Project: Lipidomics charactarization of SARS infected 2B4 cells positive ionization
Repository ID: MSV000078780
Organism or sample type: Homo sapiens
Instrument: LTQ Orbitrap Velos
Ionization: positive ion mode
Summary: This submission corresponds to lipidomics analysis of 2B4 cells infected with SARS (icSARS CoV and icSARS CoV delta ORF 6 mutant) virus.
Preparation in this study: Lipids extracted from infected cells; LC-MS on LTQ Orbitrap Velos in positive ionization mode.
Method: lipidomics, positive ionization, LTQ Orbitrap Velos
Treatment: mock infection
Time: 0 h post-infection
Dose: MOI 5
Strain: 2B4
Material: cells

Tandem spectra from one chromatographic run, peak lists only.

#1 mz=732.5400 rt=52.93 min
"mass","I"
"184.0435","1000"
"339.2896","74"
"340.2806","125"
"341.2766","80"
"364.2723","119"
"365.2608","182"
"366.2713","97"
"367.3158","36"
"368.3303","63"
"369.3575","52"
"392.3094","359"
"393.3071","584"
"394.2880","361"
"591.5997","182"
"714.6002","226"

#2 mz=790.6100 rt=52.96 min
"mass","I"
"184.0742","405"
"185.0765","96"
"186.0795","32"
"605.6130","1000"
"606.2339","39"
"649.5869","119"
"731.5797","21"
"747.6034","25"

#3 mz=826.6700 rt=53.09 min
"mass","I"
"184.0225","519"
"184.9667","69"
"627.5815","1000"
"628.1993","32"
"641.6133","41"
"646.6332","35"
"685.6835","124"
"725.6625","20"
"766.4563","22"
"767.6355","67"
"768.6002","21"
"783.6225","80"
"784.5858","22"
"808.7040","230"
"826.6743","25"

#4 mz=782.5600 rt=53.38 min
"mass","I"
"184.0523","393"
"361.2712","32"
"362.2631","64"
"390.2981","297"
"392.3266","76"
"393.3306","207"
"394.3040","56"
"420.3420","170"
"421.3430","281"
"422.3574","153"
"446.3476","38"
"599.5686","150"
"602.6318","200"
"620.6581","86"
"627.5801","53"
"641.6266","1000"
"723.5636","788"
"764.6719","127"

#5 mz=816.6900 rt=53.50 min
"mass","I"
"184.0217","1000"
"184.9867","210"
"186.0191","109"
"631.5974","110"
"757.5810","58"
"797.7367","102"
"798.7697","144"

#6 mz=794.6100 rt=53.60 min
"mass","I"
"184.0178","932"
"184.9095","36"
"378.2778","52"
"389.3193","33"
"406.3280","79"
"417.3929","21"
"526.4406","25"
"614.7123","31"
"653.5956","1000"
"654.2227","44"
"735.6148","344"
"776.5923","28"

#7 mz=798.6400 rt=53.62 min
"mass","I"
"184.0070","1000"
"185.0069","44"
"459.2050","29"
"460.2413","30"
"599.5330","30"
"613.5633","54"
"656.8117","20"
"657.6172","594"
"737.5984","38"
"738.5737","388"
"739.5572","410"
"755.4844","65"

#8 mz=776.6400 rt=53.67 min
"mass","I"
"184.0291","1000"
"185.0089","226"
"185.9761","65"
"385.2423","43"
"390.2681","23"
"392.2808","122"
"652.6385","158"
"758.6028","32"

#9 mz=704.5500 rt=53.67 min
"mass","I"
"184.0729","1000"
"185.0765","108"
"257.2466","29"
"294.3149","53"
"313.2729","559"
"341.3039","89"
"392.2914","103"

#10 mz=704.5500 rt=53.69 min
"mass","I"
"184.0089","162"
"184.9823","25"
"313.2403","203"
"341.2965","49"
"364.2458","173"
"365.2593","34"
"392.2660","1000"
"392.9533","41"
"563.5513","39"
"686.5760","171"

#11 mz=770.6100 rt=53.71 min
"mass","I"
"184.0300","789"
"184.9119","41"
"396.4167","41"
"504.3466","25"
"565.6569","35"
"587.6579","22"
"627.6015","49"
"628.6088","67"
"629.6114","973"
"710.5896","26"
"711.5862","1000"
"712.2880","49"
"727.5204","47"
"752.5826","24"
"753.4990","105"

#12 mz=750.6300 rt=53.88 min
"mass","I"
"184.0731","1000"
"185.0767","243"
"186.0775","100"

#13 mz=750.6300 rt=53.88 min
"mass","I"
"184.0018","1000"
"184.9907","313"
"185.9830","123"
"266.2349","24"
"359.2134","67"
"361.2502","147"
"364.2378","917"
"365.2565","45"
"386.4153","21"
"387.2676","409"
"390.2534","564"
"392.2645","247"
"609.5546","108"
"626.5952","20"
"707.5930","23"
"732.5726","279"

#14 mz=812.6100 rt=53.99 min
"mass","I"
"183.9866","370"
"184.9438","21"
"207.9070","25"
"605.6635","24"
"627.5717","1000"
"671.6267","67"
"725.5178","35"
"752.6028","69"
"753.5572","125"
"794.6254","35"

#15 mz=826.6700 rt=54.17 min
"mass","I"
"183.9975","1000"
"184.9934","77"
"186.0329","21"
"341.3740","20"
"627.5889","994"
"641.6664","42"
"685.6443","127"
"725.5452","20"
"767.5632","87"
"808.7249","75"

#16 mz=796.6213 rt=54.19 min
"mass","I"
"184.0090","731"
"184.9662","27"
"523.5745","23"
"613.6010","49"
"616.6373","59"
"634.7527","23"
"654.8755","23"
"655.6120","683"
"736.6772","58"
"737.5815","1000"
"738.6458","42"
"753.6492","23"
"779.5550","21"
"796.6296","35"

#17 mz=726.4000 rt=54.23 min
"mass","I"
"334.3439","269"
"339.9819","193"
"340.9971","68"
"351.3504","356"
"352.3498","1000"
"362.3271","33"
"363.2879","107"
"364.2494","286"
"365.2839","90"
"366.2489","44"
"390.3334","43"
"585.6057","69"
"666.5600","43"
"667.6435","39"
"683.6257","41"
"707.6933","36"
"708.6177","168"
"709.4221","648"

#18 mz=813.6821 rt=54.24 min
"mass","I"
"184.0392","1000"
"184.9939","101"
"629.5986","146"
"795.7355","61"
"796.7302","184"

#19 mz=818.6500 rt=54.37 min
"mass","I"
"183.9907","1000"
"184.9825","211"
"185.9920","56"
"434.3791","51"
"633.6078","211"
"677.6060","52"
"759.5974","100"
"800.7657","38"
"801.6359","34"

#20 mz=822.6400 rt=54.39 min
"mass","I"
"184.0177","1000"
"185.0099","45"
"523.5433","35"
"526.3626","24"
"549.5558","82"
"551.6201","96"
"623.6246","24"
"637.5834","76"
"639.5587","69"
"642.7338","35"
"681.6140","733"
"682.6049","43"
"762.7991","44"
"763.6216","675"
"764.6256","103"
"779.6154","288"
"780.6567","54"
"804.4958","30"

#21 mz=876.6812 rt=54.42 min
"mass","I"
"184.0063","1000"
"575.6153","26"
"577.5660","250"
"592.6225","28"
"603.5618","124"
"691.7361","86"
"735.6577","196"
"745.6895","30"
"808.7125","20"
"858.7016","38"
"859.8045","37"

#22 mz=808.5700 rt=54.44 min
"mass","I"
"184.0446","198"
"262.1992","25"
"384.3606","24"
"390.2805","22"
"420.3400","27"
"421.3513","43"
"422.3436","22"
"446.3436","114"
"616.6657","57"
"625.5836","34"
"628.6425","843"
"629.2818","47"
"630.6738","88"
"646.6791","375"
"667.6429","1000"
"668.2844","30"
"749.5793","168"
"790.6770","44"

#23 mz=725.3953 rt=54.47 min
"mass","I"
"333.3487","243"
"339.9882","180"
"351.3453","1000"
"364.3290","22"
"708.3029","528"

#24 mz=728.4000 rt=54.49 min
"mass","I"
"333.4143","63"
"334.3472","233"
"335.4152","69"
"337.2731","95"
"339.3042","211"
"341.0275","60"
"341.9870","153"
"351.4142","302"
"352.3732","848"
"353.3769","228"
"354.3732","193"
"364.2703","108"
"365.3311","51"
"390.2990","1000"
"392.2969","571"
"669.5255","124"
"710.5505","307"
"711.4656","714"

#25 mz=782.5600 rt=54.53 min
"mass","I"
"184.0198","352"
"364.2384","53"
"390.2660","74"
"391.3167","140"
"392.2847","379"
"393.2773","67"
"419.3538","28"
"420.3252","52"
"421.3304","79"
"422.3364","41"
"446.3494","28"
"599.5334","155"
"602.6108","209"
"620.6289","88"
"627.6066","39"
"641.6219","1000"
"723.5271","826"
"764.6455","100"

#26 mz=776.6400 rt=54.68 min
"mass","I"
"184.0371","1000"
"185.0201","219"
"186.0224","73"
"385.2737","243"
"387.2944","51"
"390.2839","125"
"392.2864","683"
"577.5646","42"
"591.5837","92"
"633.7089","20"
"634.6444","36"
"635.6361","324"
"652.6650","79"
"733.5632","48"
"758.5917","153"
"776.6495","26"

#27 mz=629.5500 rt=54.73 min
"mass","I"
"262.2301","524"
"263.2230","225"
"264.2469","118"
"265.2103","62"
"271.2072","77"
"341.2868","822"
"342.3032","360"
"343.3288","212"
"345.2648","159"
"377.2460","61"
"383.3019","63"
"384.3262","106"
"412.3495","80"
"468.4299","163"
"599.6259","126"
"610.6417","386"
"611.6529","1000"
"612.5993","70"

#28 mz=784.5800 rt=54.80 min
"mass","I"
"184.0309","1000"
"185.0256","35"
"392.3242","106"
"393.3217","110"
"394.3207","42"
"421.3556","46"
"599.5634","51"
"600.5663","34"
"601.6409","63"
"603.6407","39"
"604.6639","57"
"621.6758","26"
"642.9030","30"
"643.6689","321"
"723.5861","28"
"724.5662","258"
"725.5490","379"
"766.6995","174"

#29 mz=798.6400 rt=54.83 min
"mass","I"
"184.0441","1000"
"185.0360","54"
"459.3524","100"
"460.2912","73"
"599.5904","63"
"613.6150","125"
"656.6573","27"
"657.6411","545"
"664.5987","49"
"675.5892","29"
"738.6984","310"
"739.6136","600"
"740.6723","48"
"755.5814","202"
"756.6467","38"
"763.5511","27"
"780.6960","60"
"781.5928","35"

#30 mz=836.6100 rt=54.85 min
"mass","I"
"184.0384","170"
"651.5974","1000"
"652.6126","42"
"653.6535","34"
"654.6772","21"
"656.7507","34"
"695.6893","70"
"776.6635","369"
"777.6509","392"
"778.6777","333"

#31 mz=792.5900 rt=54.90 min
"mass","I"
"183.9934","537"
"185.0218","50"
"185.9573","22"
"264.2174","43"
"406.2954","29"
"521.5012","27"
"605.5922","65"
"606.5643","73"
"607.5860","414"
"612.6360","91"
"630.7344","27"
"651.5625","1000"
"733.5237","76"
"749.5676","38"
"774.3926","28"
"792.6005","21"

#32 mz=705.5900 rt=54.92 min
"mass","I"
"184.0150","1000"
"184.9906","71"
"313.2393","28"
"314.3669","31"
"364.3023","36"
"365.2607","39"
"366.3651","22"
"392.2743","151"
"393.3067","131"
"564.6377","50"
"579.3859","113"
"649.5735","20"
"687.6180","145"

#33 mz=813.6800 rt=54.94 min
"mass","I"
"184.0641","1000"
"628.6127","141"
"754.6970","26"
"795.7385","226"

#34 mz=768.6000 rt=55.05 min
"mass","I"
"184.0076","168"
"587.6195","29"
"627.5573","1000"
"628.2775","30"
"709.5526","122"
"725.5496","21"

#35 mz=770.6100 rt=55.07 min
"mass","I"
"184.0159","838"
"184.9819","39"
"364.3284","38"
"378.2663","55"
"390.2571","52"
"392.3360","23"
"393.4069","27"
"407.3522","28"
"432.3126","57"
"504.4467","29"
"587.5221","24"
"627.6550","53"
"628.6036","66"
"629.5863","1000"
"711.5770","490"
"727.5429","79"
"752.6218","49"
"753.5537","33"

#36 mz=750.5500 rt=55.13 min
"mass","I"
"184.0248","359"
"185.0111","127"
"186.0053","55"
"266.2708","23"
"359.2973","70"
"361.2913","185"
"364.2614","1000"
"365.1593","81"
"366.3231","23"
"371.0420","198"
"372.1032","86"
"387.3240","480"
"390.2900","631"
"392.2993","305"
"609.6021","177"
"626.7299","94"
"707.5787","41"
"732.5964","265"

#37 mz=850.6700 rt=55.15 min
"mass","I"
"184.0082","154"
"551.5343","23"
"577.5336","37"
"651.5752","105"
"709.6454","1000"
"790.6671","29"
"791.6334","29"

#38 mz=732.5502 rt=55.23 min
"mass","I"
"184.0381","1000"
"340.2900","26"
"392.3027","63"
"393.3145","106"
"394.2841","60"
"591.5979","354"
"714.6546","41"

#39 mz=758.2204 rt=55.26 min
"mass","I"
"91.0574","69"
"149.0447","540"
"167.0552","207"
"184.0731","1000"
"221.0842","329"
"223.0641","28"
"225.0426","258"
"239.0947","201"
"281.0509","644"
"285.0092","166"
"299.0613","985"
"341.0174","320"
"344.9762","276"
"355.0694","324"
"359.0280","722"
"415.0358","367"
"429.0885","84"
"475.0026","28"

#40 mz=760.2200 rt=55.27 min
"mass","I"
"184.0406","1000"
"281.0219","178"
"282.0105","85"
"283.0144","96"
"341.0005","26"
"342.9959","23"
"355.0557","23"
"429.0903","60"
"430.1066","55"
"431.0952","90"
"503.1304","86"
"504.1523","103"
"505.1084","204"

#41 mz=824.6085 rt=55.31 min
"mass","I"
"95.0855","40"
"109.1010","29"
"119.0854","32"
"133.1010","22"
"184.0731","1000"
"185.0768","22"
"203.1791","42"
"330.2783","24"
"397.3671","294"
"683.5968","187"

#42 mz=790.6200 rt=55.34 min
"mass","I"
"184.0158","903"
"184.9940","109"
"186.0087","29"
"605.5851","1000"
"649.5645","96"
"731.5580","31"
"747.5402","29"

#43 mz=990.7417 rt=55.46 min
"mass","I"
"311.3443","97"
"593.0530","93"
"602.0196","81"
"605.6237","93"
"606.5737","119"
"648.7341","90"
"696.6359","82"
"717.8728","152"
"810.9293","353"
"838.8535","107"
"840.6547","84"
"854.5502","370"
"870.9240","91"
"930.8138","88"
"954.8446","102"
"960.8061","122"
"972.7700","1000"
"973.7785","301"

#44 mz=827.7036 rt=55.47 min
"mass","I"
"184.0086","1000"
"184.9088","50"
"627.5997","39"
"628.5717","325"
"684.6484","32"
"685.6887","50"
"686.6448","347"
"809.7592","177"

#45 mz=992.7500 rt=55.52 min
"mass","I"
"309.3263","156"
"376.3411","83"
"635.7041","98"
"658.5185","81"
"665.7960","91"
"667.5098","85"
"761.6959","98"
"789.3807","83"
"792.0645","293"
"837.8313","123"
"856.6763","465"
"897.8813","124"
"907.6508","371"
"962.6364","116"
"967.0371","81"
"974.7202","167"
"975.8403","1000"
"983.5032","151"

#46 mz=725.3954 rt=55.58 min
"mass","I"
"333.3480","257"
"339.9959","199"
"351.3095","1000"
"351.9126","42"
"361.2810","156"
"362.2686","216"
"364.2536","614"
"365.2604","545"
"600.5646","20"
"601.6379","34"
"627.6262","46"
"666.5527","154"
"669.6005","59"
"681.5300","51"
"682.5253","64"
"706.6550","29"
"707.7127","318"
"708.4125","457"

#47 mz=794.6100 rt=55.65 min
"mass","I"
"184.0253","958"
"184.9068","32"
"361.2700","66"
"406.3423","36"
"434.3593","354"
"521.6079","24"
"523.6047","43"
"526.3654","29"
"549.4802","24"
"614.6594","47"
"616.7592","47"
"632.7346","39"
"652.7582","22"
"653.6145","1000"
"735.6010","327"
"751.6488","22"
"776.6137","79"
"794.6037","46"

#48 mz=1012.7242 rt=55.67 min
"mass","I"
"850.6738","184"
"851.6756","18"
"1012.7250","1000"

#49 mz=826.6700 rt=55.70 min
"mass","I"
"184.0183","794"
"185.0422","28"
"341.3532","32"
"627.5698","1000"
"641.6243","35"
"683.6526","34"
"684.7203","81"
"685.6525","919"
"725.5512","24"
"767.6295","51"
"783.6017","24"
"808.7625","28"
"826.6611","51"

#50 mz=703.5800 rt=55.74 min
"mass","I"
"184.0248","1000"
"339.2512","74"
"340.2725","95"
"364.2304","348"
"365.2364","302"
"685.5818","234"

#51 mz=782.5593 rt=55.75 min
"mass","I"
"146.9815","143"
"184.0730","1000"
"264.2680","21"
"363.2888","48"
"391.3198","66"
"577.5179","54"
"599.4998","104"

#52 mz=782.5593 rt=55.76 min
"mass","I"
"184.0461","271"
"363.2943","68"
"390.3210","29"
"391.3395","121"
"392.3116","289"
"393.4074","31"
"420.3480","260"
"421.3032","25"
"422.2866","21"
"599.5674","172"
"602.6453","58"
"620.6561","27"
"627.6077","31"
"641.6453","232"
"723.5695","1000"
"724.6147","25"
"764.6852","79"

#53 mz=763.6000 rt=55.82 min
"mass","I"
"124.9995","20"
"184.0729","1000"
"185.0765","215"
"186.0773","100"

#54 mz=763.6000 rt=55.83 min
"mass","I"
"184.0075","1000"
"184.9977","268"
"186.0351","127"
"283.0196","34"
"378.3140","21"
"506.1139","41"
"507.1421","32"
"508.1911","26"
"577.5975","41"
"578.5682","300"
"622.7133","32"
"745.5766","23"
"763.5939","50"

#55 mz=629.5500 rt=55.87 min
"mass","I"
"203.1325","32"
"264.2565","797"
"265.2603","233"
"267.2505","50"
"271.2995","92"
"289.2004","67"
"327.2824","35"
"341.3040","1000"
"342.3124","458"
"343.3022","247"
"345.2856","237"
"537.5786","34"
"555.5496","40"
"600.6600","52"
"601.6523","34"
"610.7069","32"
"611.6235","117"
"612.5855","66"

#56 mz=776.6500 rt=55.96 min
"mass","I"
"184.0142","543"
"185.0040","138"
"186.0570","45"
"385.2609","368"
"387.2816","76"
"390.2480","199"
"392.2648","1000"
"392.9712","28"
"577.5459","113"
"591.5593","250"
"635.6121","180"
"652.6119","51"
"733.5303","55"
"758.5927","195"

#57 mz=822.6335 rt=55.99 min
"mass","I"
"184.0213","1000"
"185.0374","54"
"460.3795","44"
"523.5674","67"
"549.5489","177"
"551.6155","216"
"577.6146","50"
"637.5735","114"
"639.6130","53"
"642.6509","315"
"660.6603","133"
"681.6131","658"
"763.6154","502"
"764.6415","142"
"779.5983","168"
"804.1995","46"
"804.8943","96"
"805.8663","49"

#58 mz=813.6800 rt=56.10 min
"mass","I"
"184.0427","1000"
"207.9783","21"
"606.6946","21"
"627.6094","46"
"628.5956","502"
"629.6104","23"
"651.6936","33"
"726.6301","24"
"752.6630","24"
"753.6689","319"
"754.6446","172"
"795.7197","230"

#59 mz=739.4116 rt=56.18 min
"mass","I"
"211.0051","45"
"265.2241","148"
"285.2140","45"
"303.2948","121"
"321.3162","48"
"339.9405","231"
"347.3551","258"
"365.3419","1000"
"378.2812","121"
"379.2751","122"
"401.2889","66"
"419.2607","50"
"475.2606","87"
"598.5391","63"
"603.5845","218"
"683.5436","53"
"721.7593","165"
"722.4250","353"

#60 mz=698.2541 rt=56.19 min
"mass","I"
"91.0571","27"
"149.0444","542"
"167.0551","216"
"173.7880","23"
"209.0115","47"
"221.0838","1000"
"225.0423","848"
"227.0224","63"
"239.0943","584"
"276.6971","24"
"281.0506","326"
"295.1023","335"
"299.0607","553"
"311.2961","20"
"313.1124","64"
"355.0707","79"
"359.0242","27"
"369.1210","174"

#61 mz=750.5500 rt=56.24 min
"mass","I"
"93.0699","27"
"95.0854","21"
"119.0853","32"
"121.1007","22"
"133.1007","25"
"184.0730","1000"
"185.0767","258"
"186.0773","97"
"266.2840","30"
"361.2718","40"
"364.2593","39"
"387.2883","167"
"390.2758","23"

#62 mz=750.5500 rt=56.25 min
"mass","I"
"184.0056","347"
"185.0141","110"
"186.0251","40"
"359.2308","85"
"361.2680","158"
"364.2585","1000"
"365.2687","46"
"366.3319","32"
"386.3399","26"
"387.2944","475"
"390.2846","606"
"392.2916","256"
"609.5569","141"
"626.6273","52"
"707.6074","58"
"732.5884","293"

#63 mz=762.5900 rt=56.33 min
"mass","I"
"184.0383","1000"
"185.0299","189"
"186.0454","69"
"577.5817","118"

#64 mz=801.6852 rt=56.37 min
"mass","I"
"184.0300","1000"
"185.0427","36"
"660.6586","101"
"783.7399","173"

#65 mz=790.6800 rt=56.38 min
"mass","I"
"184.0055","1000"
"184.9815","142"
"605.5643","369"
"649.5400","65"
"731.5683","24"
"747.5352","30"
"771.7676","21"
"772.7400","57"

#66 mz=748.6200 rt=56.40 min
"mass","I"
"184.0175","1000"
"185.0052","78"
"186.0335","22"
"364.2501","219"
"385.2739","92"
"607.6019","142"
"730.5324","40"

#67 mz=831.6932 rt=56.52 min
"mass","I"
"184.0116","1000"
"184.9441","58"
"668.7399","24"
"669.6985","142"
"705.6537","21"
"772.5692","26"
"787.6365","28"
"788.6493","28"
"813.7449","331"

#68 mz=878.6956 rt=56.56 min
"mass","I"
"184.0457","1000"
"185.1340","21"
"577.5355","53"
"579.5660","69"
"592.5657","29"
"605.5981","73"
"695.7319","22"
"737.7891","42"
"742.7503","32"
"761.7678","40"
"796.6868","22"
"819.6529","36"
"861.8000","21"

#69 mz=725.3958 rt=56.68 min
"mass","I"
"333.3259","149"
"339.9991","95"
"351.3415","542"
"361.2825","292"
"362.2595","309"
"364.2756","1000"
"365.2747","791"
"584.6358","26"
"600.5603","30"
"601.5786","66"
"613.5651","28"
"627.5600","95"
"666.5234","423"
"669.5399","388"
"681.5294","73"
"682.5548","107"
"707.5920","489"
"708.4348","289"

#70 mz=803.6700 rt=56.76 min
"mass","I"
"184.0371","1000"
"185.0194","135"
"186.0023","22"
"760.5807","24"
"785.6990","57"

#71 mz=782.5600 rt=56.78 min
"mass","I"
"146.9816","158"
"184.0732","1000"
"264.2684","29"
"577.5183","69"
"599.5005","120"

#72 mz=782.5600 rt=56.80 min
"mass","I"
"184.0346","251"
"363.3347","29"
"391.3159","33"
"392.3074","86"
"393.3635","23"
"420.3292","93"
"599.5427","170"
"602.6308","51"
"620.6228","21"
"627.6720","31"
"641.6342","152"
"723.5424","1000"
"724.5220","28"
"738.6047","65"
"739.6277","65"
"764.6387","38"

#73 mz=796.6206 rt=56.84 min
"mass","I"
"184.0376","1000"
"184.9809","39"
"420.3254","51"
"434.3793","47"
"459.3608","45"
"523.5272","80"
"537.5106","38"
"551.4913","46"
"613.6550","35"
"616.6495","171"
"634.6659","81"
"655.6377","559"
"736.6567","52"
"737.5973","506"
"753.6631","43"
"778.6691","50"
"779.6228","53"
"796.6113","76"

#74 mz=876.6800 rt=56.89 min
"mass","I"
"184.0334","1000"
"566.5764","44"
"575.6595","33"
"577.5773","391"
"603.5927","175"
"605.6227","52"
"691.6915","117"
"735.7366","108"
"740.6819","35"
"745.7393","23"
"817.6574","147"
"858.8931","39"
"859.8818","91"
